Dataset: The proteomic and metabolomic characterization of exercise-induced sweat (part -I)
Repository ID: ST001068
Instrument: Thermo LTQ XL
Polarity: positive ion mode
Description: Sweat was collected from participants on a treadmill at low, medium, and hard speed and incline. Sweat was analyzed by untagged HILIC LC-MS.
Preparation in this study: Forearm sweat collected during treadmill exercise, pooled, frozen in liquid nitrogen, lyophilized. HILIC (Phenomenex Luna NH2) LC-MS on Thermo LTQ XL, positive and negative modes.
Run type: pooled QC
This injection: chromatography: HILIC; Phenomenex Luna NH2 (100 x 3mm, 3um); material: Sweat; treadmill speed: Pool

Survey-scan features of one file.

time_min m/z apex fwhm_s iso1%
4.83 174.938 9.5e4 1 -
4.89 124.099 9.7e4 1 -
4.96 86.096 9.7e4 1 -
4.97 186.880 1.1e5 1 -
4.99 242.925 8.8e4 2 -
5.01 186.872 1.2e5 1 -
5.01 124.100 1.2e5 1 -
5.02 86.097 7.9e4 2 -
5.03 62.060 1.2e5 3 -
5.11 87.091 1.2e5 4 -
5.12 62.060 9.5e4 3 -
5.15 124.087 9.9e4 2 -
5.20 106.046 9.8e4 2 -
5.21 90.092 8.1e4 1 -
5.27 90.091 8.2e4 2 -
5.32 124.087 1.2e5 2 -
5.34 90.091 8.6e4 1 -
5.41 125.076 1.2e5 2 -
5.41 86.096 1.2e5 2 -
5.46 62.060 7.3e4 1 -
5.48 195.123 1.1e5 1 -
5.50 75.100 8.6e4 1 -
5.53 72.080 9.8e4 2 -
5.56 124.087 9.7e4 3 -
5.57 90.976 1.2e5 3 -
5.58 72.081 8.7e4 2 -
5.60 90.091 1.1e5 2 -
5.65 90.091 1.1e5 6 -
5.68 195.122 1.1e5 5 -
5.73 110.056 1.2e5 3 -
5.73 195.123 1.1e5 2 -
5.75 72.081 8.8e4 2 -
5.82 75.100 1.0e5 2 -
5.86 90.091 1.1e5 4 -
5.86 75.100 9.6e4 1 -
5.86 195.123 1.0e5 2 -
5.89 195.123 1.2e5 1 -
5.89 124.086 1.1e5 2 -
5.89 72.081 8.4e4 3 -
5.94 195.122 1.0e5 1 -
5.95 72.081 1.1e5 4 -
5.98 65.019 9.9e4 2 -
6.00 116.070 1.1e5 5 -
6.05 90.091 1.2e5 3 -
6.14 86.096 1.1e5 1 -
6.27 72.081 1.0e5 3 -
6.30 124.087 1.1e5 1 -
6.30 286.150 1.1e5 1 -
6.39 72.080 1.0e5 6 -
6.40 116.070 1.2e5 4 -
6.43 86.096 1.1e5 2 -
6.45 76.039 9.2e4 2 -
6.46 124.087 1.2e5 1 -
6.61 124.087 1.1e5 7 -
6.67 90.055 1.2e5 1 -
6.87 156.076 1.2e5 2 -
6.98 90.091 1.1e5 1 -
6.99 90.054 1.2e5 1 -
7.06 83.060 1.1e5 1 -
7.16 73.076 9.1e4 2 -
7.17 90.055 1.2e5 1 -
7.26 116.070 1.2e5 2 -
7.27 86.096 8.8e4 1 -
7.31 72.081 1.2e5 2 -
7.31 139.118 1.1e5 1 -
7.39 73.076 1.2e5 2 -
7.43 124.087 1.1e5 1 -
7.51 124.087 1.1e5 1 -
7.67 86.096 9.8e4 1 -
7.68 133.097 9.4e4 2 -
7.78 139.118 1.2e5 1 -
8.00 124.086 1.2e5 1 -
8.01 72.081 1.0e5 1 -
8.08 90.092 1.0e5 2 -
8.24 102.128 9.5e4 2 -
8.64 90.092 1.2e5 2 -
8.76 124.086 1.2e5 1 -
9.22 124.086 1.1e5 1 -
9.46 116.070 1.1e5 1 -
9.56 90.091 1.1e5 2 -
9.61 73.076 1.1e5 1 -
10.86 87.091 1.2e5 2 -
11.11 73.076 1.1e5 3 -
11.42 83.060 1.2e5 1 -
12.14 87.092 1.2e5 1 -
12.77 102.127 1.2e5 2 -
12.81 70.065 1.1e5 2 -
12.98 79.989 1.2e5 2 -
13.08 102.128 1.0e5 2 -
13.24 83.060 1.1e5 2 -
13.34 70.065 1.1e5 1 -
13.48 83.060 9.4e4 1 -
13.48 102.128 1.1e5 2 -
13.51 90.091 1.2e5 2 -
13.64 87.091 1.1e5 5 -
13.68 83.060 9.1e4 2 -
13.88 86.096 9.8e4 1 -
13.93 83.060 1.1e5 1 -
13.93 195.123 1.2e5 5 -
13.98 87.091 1.2e5 3 -
13.98 186.892 1.2e5 3 -
14.06 195.123 9.7e4 1 -
14.10 186.905 1.0e5 1 -
14.12 105.042 9.9e4 2 -
14.15 116.071 1.2e5 2 -
14.19 86.096 9.0e4 1 -
14.23 116.070 1.2e5 3 -
14.24 87.091 1.0e5 2 -
14.28 83.060 9.1e4 1 -
14.33 83.060 1.2e5 2 -
14.37 116.070 8.7e4 2 -
14.38 105.042 9.6e4 1 -
14.39 75.100 1.2e5 4 -
14.44 86.096 1.1e5 2 -
14.47 116.070 1.1e5 4 -
14.56 139.119 1.0e5 2 -
14.56 86.096 1.1e5 3 -
14.57 83.060 9.9e4 1 -
14.57 75.100 1.2e5 7 -
14.57 87.091 1.1e5 1 -
14.60 73.076 1.1e5 1 -
14.62 75.100 8.8e4 2 -
14.63 217.105 1.1e5 3 -
14.66 86.096 1.1e5 3 -
14.69 116.070 9.4e4 1 -
14.72 116.070 1.2e5 1 -
14.75 75.099 1.1e5 1 -
14.79 74.060 1.2e5 3 -
14.86 186.883 1.2e5 1 -
14.90 195.124 1.2e5 1 -
14.90 74.060 1.2e5 1 -
14.93 186.845 1.0e5 1 -
14.95 61.040 1.1e5 2 -
14.96 86.096 9.1e4 1 -
14.97 195.122 1.1e5 2 -
14.97 75.100 9.5e4 2 -
14.97 83.060 8.0e4 2 -
15.05 195.123 1.1e5 2 -
15.05 86.096 1.1e5 5 -
15.08 83.060 1.1e5 1 -
15.09 195.122 8.0e4 1 -
15.10 116.070 1.1e5 3 -
15.13 83.060 1.0e5 2 -
15.16 74.060 1.2e5 1 -
15.31 116.070 1.0e5 3 -
15.34 74.060 1.1e5 1 -
15.34 61.039 8.7e4 3 -
15.35 86.096 9.7e4 2 -
15.38 139.119 1.0e5 3 -
15.39 74.060 1.1e5 4 -
15.41 70.065 7.3e4 2 -
15.41 61.039 8.8e4 1 -
15.43 83.060 1.2e5 3 -
15.43 116.070 9.9e4 4 -
15.44 86.096 1.1e5 3 -
15.45 74.060 1.0e5 4 -
15.47 86.096 1.1e5 3 -
15.48 75.099 9.7e4 3 -
15.51 116.070 1.1e5 4 -
15.55 83.060 8.1e4 2 -
15.59 139.118 8.3e4 2 -
15.60 74.060 1.2e5 4 -
15.62 139.119 1.1e5 2 -
15.64 86.096 8.7e4 1 -
15.66 74.060 9.8e4 4 -
15.66 70.065 1.1e5 2 -
15.69 86.096 9.8e4 2 -
15.72 74.060 1.0e5 1 -
15.73 86.096 9.7e4 2 -
15.74 83.060 8.2e4 2 -
15.78 83.060 9.1e4 2 -
15.79 116.070 1.2e5 2 -
15.84 74.060 1.1e5 1 -
15.86 116.070 9.9e4 3 -
15.89 186.849 1.2e5 2 -
15.94 139.119 8.7e4 2 -
15.96 83.060 9.3e4 2 -
15.97 75.099 9.4e4 2 -
16.02 83.060 1.1e5 1 -
16.02 87.092 7.4e4 2 -
16.03 116.070 9.3e4 2 -
16.05 74.060 9.1e4 2 -
16.08 186.868 1.1e5 1 -
16.10 86.096 1.2e5 1 -
16.10 74.060 1.1e5 4 -
16.11 83.060 8.6e4 2 -
16.16 116.070 9.5e4 2 -
16.18 83.060 9.0e4 2 -
16.21 116.070 9.9e4 3 -
16.21 73.076 8.2e4 2 -
16.25 217.105 1.2e5 1 -
16.25 186.861 1.2e5 2 -
16.27 74.060 1.2e5 2 -
16.28 83.060 1.0e5 3 -
16.33 74.060 7.8e4 1 -
16.40 116.070 1.2e5 4 -
16.42 217.103 1.1e5 2 -
16.45 83.060 1.1e5 1 -
16.48 74.060 1.1e5 2 -
16.53 139.118 8.4e4 1 -
16.54 217.103 1.0e5 1 -
16.57 195.123 7.9e4 1 -
16.59 86.096 8.3e4 3 -
16.67 73.075 8.5e4 2 -
16.71 74.060 1.2e5 1 -
16.75 74.060 1.0e5 2 -
16.76 83.060 9.3e4 2 -
16.84 87.091 9.7e4 2 -
16.84 74.060 9.5e4 1 -
16.85 116.070 9.3e4 1 -
16.85 61.039 8.3e4 2 -
16.95 74.060 1.0e5 2 -
16.99 83.060 1.1e5 2 -
17.03 74.060 9.3e4 2 -
17.05 87.091 9.7e4 1 -
17.08 124.087 1.2e5 1 -
17.11 74.060 1.0e5 3 -
17.11 86.096 7.9e4 2 -
17.12 87.092 8.9e4 3 -
17.16 116.070 1.1e5 3 -
17.28 74.060 8.7e4 3 -
17.33 87.092 9.8e4 1 -
17.34 90.055 1.2e5 17 -
17.46 74.060 1.2e5 2 -
17.46 87.092 1.0e5 7 -
17.51 86.096 9.9e4 1 -
17.58 74.060 1.1e5 2 -
17.59 90.055 1.0e5 2 -
17.61 116.070 1.0e5 2 -
17.64 83.060 9.4e4 2 -
17.65 116.070 1.0e5 3 -
17.68 87.092 1.1e5 3 -
17.75 74.060 1.1e5 3 -
17.77 116.070 1.0e5 3 -
17.88 116.070 9.9e4 3 -
17.88 74.060 1.1e5 4 -
17.92 86.096 9.7e4 3 -
17.93 90.055 9.7e4 2 -
17.96 90.055 9.9e4 2 -
17.98 86.096 1.2e5 2 -
18.00 74.060 1.1e5 5 -
18.08 90.055 1.0e5 4 -
18.09 86.096 8.6e4 2 -
18.15 116.070 1.1e5 4 -
18.17 86.096 7.7e4 1 -
18.18 74.060 1.0e5 3 -
18.21 90.055 1.1e5 4 -
18.21 87.091 1.0e5 2 -
18.23 86.096 7.5e4 1 -
18.26 186.857 1.2e5 1 -
18.26 124.086 1.2e5 3 -
18.27 116.070 1.0e5 4 -
18.47 87.092 1.0e5 2 -
18.49 74.060 1.1e5 2 -
18.49 87.091 1.1e5 2 -
18.50 116.070 8.5e4 1 -
18.53 86.096 6.0e4 1 -
18.54 90.055 1.2e5 5 -
18.57 116.070 1.1e5 3 -
18.61 87.091 1.2e5 2 -
18.63 86.096 9.3e4 2 -
18.66 217.104 1.1e5 2 -
18.71 124.087 1.2e5 7 -
18.73 116.070 1.2e5 5 -
18.75 186.884 1.0e5 2 -
18.75 90.055 1.0e5 3 -
18.78 74.060 1.1e5 5 -
18.80 72.081 9.4e4 2 -
18.80 116.070 1.0e5 3 -
18.80 90.055 8.6e4 2 -
18.83 86.096 8.6e4 2 -
18.85 86.096 7.9e4 3 -
18.86 87.091 1.1e5 2 -
18.90 74.060 1.1e5 7 -
18.91 90.055 1.2e5 3 -
18.94 116.070 9.4e4 2 -
18.98 86.096 8.1e4 1 -
19.03 86.096 7.1e4 2 -
19.04 74.060 1.1e5 4 -
19.10 75.100 7.6e4 3 -
19.10 74.060 1.0e5 3 -
19.14 90.055 9.7e4 2 -
19.22 86.096 8.1e4 1 -
19.25 74.060 1.1e5 4 -
19.26 87.091 9.6e4 4 -
19.29 87.091 1.1e5 2 -
19.29 116.070 1.1e5 5 -
19.31 86.096 8.9e4 1 -
19.32 73.076 8.3e4 2 -
19.34 87.091 1.0e5 3 -
19.38 90.055 1.0e5 2 -
19.39 83.060 8.9e4 2 -
19.41 74.060 8.0e4 2 -
19.44 72.080 8.1e4 3 -
19.46 87.092 1.2e5 1 -
19.46 116.070 1.1e5 5 -
19.53 90.054 9.2e4 3 -
19.54 87.091 1.1e5 4 -
19.58 83.060 9.2e4 2 -
19.62 74.060 9.2e4 2 -
19.63 90.055 8.8e4 2 -
19.64 73.076 1.0e5 2 -
19.66 87.091 1.2e5 2 -
19.69 124.086 1.2e5 3 -
19.72 74.060 1.1e5 2 -
19.79 72.080 7.2e4 1 -
19.83 90.055 1.1e5 2 -
19.85 74.060 1.1e5 6 -
19.89 90.055 9.4e4 3 -
19.90 74.060 9.4e4 4 -
19.90 116.070 9.5e4 2 -
19.95 116.070 1.1e5 1 -
20.01 87.091 1.2e5 6 -
20.02 74.060 1.2e5 3 -
20.02 73.076 7.6e4 2 -
20.06 74.060 1.1e5 1 -
20.15 73.076 9.7e4 3 -
20.15 116.070 9.7e4 2 -
20.19 186.853 9.2e4 1 -
20.20 74.060 1.0e5 2 -
20.25 74.060 1.0e5 4 -
20.28 116.070 1.2e5 4 -
20.29 124.087 1.1e5 7 -
20.35 83.060 8.9e4 2 -
20.39 116.070 1.0e5 4 -
20.41 74.060 1.1e5 4 -
20.41 90.055 1.1e5 2 -
20.45 124.087 1.1e5 4 -
20.45 74.060 1.0e5 3 -
20.46 90.055 7.9e4 2 -
20.48 124.087 1.2e5 2 -
20.49 87.092 9.9e4 5 -
20.56 90.055 1.1e5 5 -
20.59 74.060 1.0e5 3 -
20.61 186.900 1.1e5 2 -
20.62 73.076 1.1e5 2 -
20.64 74.060 8.6e4 1 -
20.65 90.055 1.1e5 2 -
20.74 124.086 1.2e5 2 -
20.78 74.060 9.8e4 2 -
20.83 87.091 8.8e4 2 -
20.84 90.055 9.9e4 4 -
20.86 90.055 1.2e5 2 -
20.89 87.092 1.1e5 4 -
20.95 74.060 1.1e5 4 -
20.96 116.070 1.1e5 1 -
21.05 139.118 8.5e4 2 -
21.08 87.091 1.2e5 6 -
21.11 74.060 1.1e5 5 -
21.14 90.055 8.3e4 3 -
21.16 86.096 9.4e4 2 -
21.17 90.055 1.0e5 1 -
21.17 73.076 7.3e4 2 -
21.23 186.873 1.2e5 2 -
21.23 74.060 1.1e5 3 -
21.23 90.055 9.8e4 2 -
21.24 186.896 8.6e4 1 -
21.29 83.060 6.4e4 1 -
21.31 90.055 1.1e5 2 -
21.31 124.087 1.0e5 6 -
21.37 75.100 8.7e4 2 -
21.38 186.885 1.2e5 1 -
21.41 186.860 1.2e5 1 -
21.44 116.071 1.1e5 1 -
